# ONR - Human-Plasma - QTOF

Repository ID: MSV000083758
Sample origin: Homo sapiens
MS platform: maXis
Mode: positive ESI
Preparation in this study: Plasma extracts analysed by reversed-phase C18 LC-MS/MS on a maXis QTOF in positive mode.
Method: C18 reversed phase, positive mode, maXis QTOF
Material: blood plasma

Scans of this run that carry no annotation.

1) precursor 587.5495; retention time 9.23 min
> 184.889 4
> 587.550 100

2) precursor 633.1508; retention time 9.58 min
> 184.886 1
> 223.063 1
> 224.069 2
> 225.044 2
> 283.051 1
> 285.013 2
> 287.009 1
> 301.060 1
> 355.071 2
> 356.072 3
> 357.067 6
> 358.066 1
> 371.100 1
> 633.148 100

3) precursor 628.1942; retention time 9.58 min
> 149.044 15
> 223.064 87
> 225.042 31
> 267.001 26
> 281.052 20
> 285.012 33
> 299.063 39
> 300.067 15
> 355.071 100
> 356.068 35
> 357.068 16
> 359.029 19
> 371.103 24
> 429.088 14

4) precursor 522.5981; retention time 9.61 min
> 184.891 5
> 522.599 100

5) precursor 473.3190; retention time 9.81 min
> 162.905 5
> 184.888 9
> 249.065 11
> 250.069 5
> 305.129 45
> 306.131 5
> 361.193 100
> 362.194 25
> 363.195 7
> 417.256 7
> 418.262 5
> 471.326 4
> 471.363 7

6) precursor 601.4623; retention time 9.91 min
> 82.943 6
> 123.041 6
> 284.815 5
> 601.466 100

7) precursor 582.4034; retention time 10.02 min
> 184.891 8
> 209.075 4
> 284.814 6
> 578.653 5
> 579.665 20
> 580.610 4
> 582.402 100

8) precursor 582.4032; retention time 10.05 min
> 80.948 3
> 83.085 2
> 137.056 2
> 184.886 4
> 185.887 2
> 579.351 3
> 579.662 7
> 580.358 3
> 580.604 4
> 580.667 2
> 582.403 100

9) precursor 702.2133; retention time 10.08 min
> 223.065 60
> 225.044 18
> 281.051 22
> 285.009 29
> 297.083 14
> 299.062 42
> 300.064 15
> 341.019 23
> 355.070 100
> 356.069 33
> 357.065 22
> 359.031 26
> 371.103 27
> 429.092 19

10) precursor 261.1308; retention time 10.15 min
> 147.082 4
> 261.130 100

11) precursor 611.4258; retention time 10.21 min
> 123.043 5
> 184.887 5
> 255.235 3
> 283.262 10
> 342.771 3
> 611.427 100

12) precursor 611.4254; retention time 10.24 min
> 184.894 3
> 283.264 8
> 284.267 3
> 609.386 3
> 611.425 100

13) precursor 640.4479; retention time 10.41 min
> 109.100 5
> 123.042 9
> 177.091 5
> 184.891 5
> 209.080 5
> 283.264 36
> 311.293 18
> 637.417 4
> 638.611 9
> 640.443 100

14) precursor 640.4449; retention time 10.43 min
> 138.906 7
> 184.885 3
> 209.076 3
> 283.263 17
> 284.814 5
> 311.291 7
> 312.297 3
> 325.165 3
> 640.446 100

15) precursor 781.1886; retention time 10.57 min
> 281.047 3
> 283.050 2
> 299.063 3
> 300.066 3
> 301.060 3
> 355.075 5
> 356.072 6
> 357.065 5
> 359.028 3
> 360.029 3
> 361.028 3
> 372.103 3
> 373.101 3
> 781.188 100

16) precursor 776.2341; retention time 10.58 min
> 123.039 13
> 223.063 31
> 225.050 14
> 266.997 14
> 285.009 16
> 299.061 49
> 300.063 15
> 355.071 100
> 356.072 30
> 357.065 17
> 359.029 27
> 360.029 18
> 371.103 36
> 430.094 14

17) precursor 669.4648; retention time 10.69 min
> 123.043 7
> 137.058 5
> 162.909 3
> 190.902 3
> 197.079 3
> 284.817 9
> 311.295 10
> 338.173 4
> 667.406 4
> 669.467 100

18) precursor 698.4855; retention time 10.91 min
> 137.057 5
> 190.902 10
> 267.121 5
> 271.118 5
> 698.486 100

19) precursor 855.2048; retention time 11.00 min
> 223.064 14
> 224.067 5
> 227.039 6
> 299.058 10
> 300.065 9
> 355.073 28
> 356.073 17
> 357.069 23
> 358.065 6
> 359.027 10
> 361.025 5
> 371.106 13
> 431.086 12
> 855.208 100

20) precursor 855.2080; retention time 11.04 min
> 190.901 8
> 223.066 12
> 299.066 11
> 341.020 7
> 355.068 20
> 356.073 17
> 357.064 20
> 358.070 6
> 359.028 13
> 361.020 9
> 371.102 11
> 372.102 6
> 373.104 10
> 855.206 100

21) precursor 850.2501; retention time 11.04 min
> 223.064 18
> 281.051 16
> 297.079 9
> 299.065 19
> 300.064 11
> 341.019 12
> 355.069 100
> 356.070 24
> 357.064 19
> 359.026 18
> 360.026 13
> 371.103 19
> 372.105 22
> 429.088 22

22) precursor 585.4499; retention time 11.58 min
> 80.947 8
> 107.966 5
> 161.021 5
> 175.031 6
> 183.058 5
> 209.079 10
> 223.110 5
> 231.063 5
> 283.115 7
> 529.386 6
> 582.406 6
> 583.316 5
> 583.406 5
> 585.450 100

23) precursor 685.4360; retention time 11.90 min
> 685.436 100

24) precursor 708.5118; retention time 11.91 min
> 90.977 7
> 132.987 7
> 439.206 13
> 495.266 68
> 496.270 19
> 551.330 100
> 552.332 23
> 553.339 9
> 607.391 81
> 608.397 43
> 609.400 9
> 663.458 62
> 664.461 23
> 665.462 9

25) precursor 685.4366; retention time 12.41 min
> 90.977 5
> 123.040 9
> 124.046 4
> 165.053 5
> 197.082 4
> 209.077 4
> 216.921 7
> 221.115 5
> 226.953 11
> 237.110 4
> 329.161 4
> 359.164 5
> 683.436 13
> 685.436 100

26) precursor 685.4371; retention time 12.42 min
> 90.977 4
> 123.043 9
> 158.964 7
> 197.079 5
> 209.077 4
> 216.922 5
> 226.953 8
> 235.132 4
> 249.115 4
> 255.122 5
> 311.148 4
> 359.029 4
> 683.445 6
> 685.438 100

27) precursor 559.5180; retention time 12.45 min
> 82.948 3
> 90.976 4
> 123.042 5
> 158.963 6
> 197.079 4
> 209.080 3
> 226.951 7
> 269.134 3
> 311.150 4
> 323.155 3
> 355.138 3
> 367.185 3
> 559.517 100

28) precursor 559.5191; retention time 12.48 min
> 90.978 8
> 123.040 6
> 123.080 4
> 132.984 4
> 156.985 4
> 158.963 12
> 162.999 4
> 216.925 6
> 223.093 6
> 237.109 4
> 557.297 5
> 557.358 4
> 557.460 5
> 559.519 100

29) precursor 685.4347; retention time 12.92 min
> 123.043 11
> 132.987 9
> 158.963 8
> 175.034 10
> 179.069 6
> 195.102 9
> 216.922 8
> 226.953 11
> 235.125 6
> 243.940 6
> 343.217 6
> 683.365 9
> 683.441 9
> 685.436 100

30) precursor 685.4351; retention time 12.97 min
> 107.966 7
> 123.042 10
> 158.966 16
> 216.924 12
> 226.949 8
> 243.941 8
> 267.117 6
> 293.139 7
> 329.154 6
> 353.155 8
> 361.091 5
> 385.186 7
> 683.442 8
> 685.433 100

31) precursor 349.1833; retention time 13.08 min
> 275.109 4
> 291.159 5
> 293.132 4
> 347.172 10
> 349.182 100

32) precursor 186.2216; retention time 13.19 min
> 98.962 23
> 99.969 5
> 100.957 8
> 114.956 13
> 115.963 6
> 116.972 100
> 117.979 8
> 118.967 39
> 119.969 4
> 126.967 38
> 127.973 4
> 128.963 14
> 148.962 13
> 186.220 4
